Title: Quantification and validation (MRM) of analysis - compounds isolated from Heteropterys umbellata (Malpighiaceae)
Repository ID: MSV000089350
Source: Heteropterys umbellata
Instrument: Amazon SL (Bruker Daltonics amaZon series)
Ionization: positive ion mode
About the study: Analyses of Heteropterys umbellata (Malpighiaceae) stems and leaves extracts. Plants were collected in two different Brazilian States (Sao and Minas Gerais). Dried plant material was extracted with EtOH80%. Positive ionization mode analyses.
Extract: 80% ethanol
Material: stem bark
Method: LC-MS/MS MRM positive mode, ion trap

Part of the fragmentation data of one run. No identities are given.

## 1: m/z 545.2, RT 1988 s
strong (>30%): 308.0 283.1 267.1 209.1 527.4 285.2 225.1 270.9 457.1 397.2 355.2 471.2 385.3 255.2 297.1 339.2 328.3 279.0 207.2 357.1 515.7 299.1 353.1 470.4 253.1 311.1 307.2 439.3

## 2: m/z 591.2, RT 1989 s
strong (>30%): 357.2 557.2 345.1 329.1 574.3 461.2 255.1 555.2 253.0 573.4 443.2 311.1 271.2 503.2 387.2 209.1 521.3 401.1 533.2 325.1 572.5 385.2 309.1 269.1 356.2 500.2 313.0 281.0

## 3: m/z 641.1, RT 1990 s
strong (>30%): 345.1 271.1 211.0 567.2 419.4 327.1 433.2 285.0 385.4 553.2 359.1 326.3 267.2 606.3 536.4 337.2 521.3 341.3 594.7
medium (5-30%): 314.9 399.1 518.3 258.9 237.1 394.9 425.1 226.7 283.0

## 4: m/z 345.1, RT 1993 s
strong (>30%): 310.2 271.1 197.1
medium (5-30%): 271.4 305.9 310.6
weak (<5%): 197.5

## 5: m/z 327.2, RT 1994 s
strong (>30%): 309.3 327.2 175.0 327.5
medium (5-30%): 245.1 311.2 308.1 291.3 147.2 303.2 251.0 273.9 263.1 217.1 310.2 185.1 309.7 297.9 199.2 123.4 262.2 97.5 276.1 306.4 222.2 137.2 167.2 160.5

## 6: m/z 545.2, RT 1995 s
strong (>30%): 397.2 357.1 209.1 527.3 283.1 285.2 297.1 415.2 224.0 211.0 509.3 471.2 281.0 385.1 225.1 223.1 269.1 399.0 491.3 325.3 339.1 369.3 267.2
medium (5-30%): 381.2 413.2 526.2 355.3 287.2

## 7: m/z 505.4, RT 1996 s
strong (>30%): 487.4 431.2 283.1 357.2 209.0 285.2 299.1 271.1 345.3
medium (5-30%): 297.1 227.1 197.1 223.1 267.1 486.2 311.1 325.3 432.1 327.1 447.2 367.0 421.4 469.2 253.2 373.3 151.1 187.1 495.2

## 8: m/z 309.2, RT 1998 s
strong (>30%): 290.2 184.1 107.6 193.9 281.2
medium (5-30%): 291.1 299.2 309.3 183.2 290.6 184.5
weak (<5%): 97.3

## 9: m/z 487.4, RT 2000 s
strong (>30%): 354.2 460.9 468.5 470.1 284.1 469.3 193.1 355.2
medium (5-30%): 171.1 321.1 318.7 335.2 354.6 309.2 238.3 250.1 461.3 470.5 468.8
weak (<5%): 284.5 193.5 171.4 355.6

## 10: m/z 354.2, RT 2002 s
strong (>30%): 331.3
medium (5-30%): 354.4 331.7 313.3 335.2 295.3 332.1 313.6
weak (<5%): 251.1 293.1 181.1 209.1 193.2 277.1 265.1 269.1 138.3 336.3 335.5 109.6 123.3 139.1 307.4 311.4 149.2 317.1 158.9 221.1

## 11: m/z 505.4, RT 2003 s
strong (>30%): 431.1 487.2 209.0 469.2 283.1 197.1 225.0 297.1 357.2
medium (5-30%): 431.4 211.1 271.0 285.1 345.1 341.1 473.1 223.1 169.1 309.3 355.2 417.1 312.9 495.9 323.1 272.0 315.0 298.0 361.2

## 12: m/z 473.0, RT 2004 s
strong (>30%): 454.2 399.2 313.2 267.1 325.1 403.2 255.1 455.3 197.0 437.2 385.2 355.1 269.1 209.1 153.1 251.1 193.1 237.1 381.2 281.1 397.1 195.0 207.1 387.2 210.1 357.0 327.1 415.9

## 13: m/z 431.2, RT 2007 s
strong (>30%): 271.1 357.1 283.1 226.1 397.3 209.1
medium (5-30%): 354.9 224.9 197.1 297.2 270.2 365.2 287.2 226.9 271.5 334.1 357.6 323.1
weak (<5%): 151.1 397.7 283.5 209.5 222.9 355.4 225.4

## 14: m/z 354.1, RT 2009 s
strong (>30%): 331.3 335.4 252.9
medium (5-30%): 107.3 231.3 261.3 198.2 207.1 288.6 332.3 263.2 350.3 331.8 255.2 313.3
weak (<5%): 295.2 193.1 335.8 253.4 107.7 231.7 166.2 198.6 261.7 207.5 332.7
